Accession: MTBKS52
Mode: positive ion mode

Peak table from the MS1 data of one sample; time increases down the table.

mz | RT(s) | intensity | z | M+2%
112.955 | 1150 | 8.8e0 | - | -
135.948 | 1150 | 4.1e1 | - | -
116.951 | 1150 | 3.0e0 | - | -
158.969 | 1151 | 6.7e1 | - | -
109.972 | 1151 | 3.0e0 | - | -
130.972 | 1152 | 2.9e1 | - | -
124.952 | 1153 | 3.4e0 | - | -
149.951 | 1154 | 8.1e0 | - | -
180.084 | 1154 | 2.0e0 | - | -
408.772 | 1154 | 8.1e0 | - | -
131.977 | 1154 | 5.1e0 | - | -
129.037 | 1155 | 5.1e0 | - | -
131.925 | 1155 | 4.1e0 | - | -
184.969 | 1155 | 4.1e0 | - | -
153.125 | 1155 | 3.0e0 | - | -
144.966 | 1155 | 2.0e0 | - | -
143.957 | 1155 | 2.6e1 | - | -
139.017 | 1155 | 8.6e0 | - | -
111.028 | 1156 | 1.0e1 | - | -
146.944 | 1156 | 1.8e1 | - | -
117.935 | 1157 | 3.6e1 | - | -
142.957 | 1157 | 1.0e1 | - | -
135.950 | 1158 | 3.5e1 | - | -
124.955 | 1158 | 5.1e0 | - | -
100.932 | 1158 | 1.0e1 | - | -
114.074 | 1158 | 7.5e0 | - | -
119.944 | 1159 | 3.0e0 | - | -
128.954 | 1159 | 3.4e1 | - | -
133.948 | 1159 | 5.1e0 | - | -
158.001 | 1160 | 3.0e0 | - | -
263.866 | 1160 | 9.1e0 | - | -
111.972 | 1160 | 6.8e0 | - | -
408.802 | 1160 | 6.1e0 | - | -
470.806 | 1160 | 6.1e0 | - | -
195.915 | 1160 | 6.1e0 | - | -
410.796 | 1160 | 5.1e0 | - | -
101.937 | 1161 | 5.1e0 | - | -
119.054 | 1162 | 3.0e0 | - | -
163.949 | 1163 | 2.2e1 | - | -
105.955 | 1163 | 7.1e0 | - | -
470.787 | 1163 | 4.1e0 | - | -
113.969 | 1164 | 4.6e1 | - | -
145.935 | 1165 | 3.5e1 | - | -
112.962 | 1166 | 5.1e0 | - | -
140.994 | 1166 | 4.1e0 | - | -
137.962 | 1166 | 3.0e0 | - | -
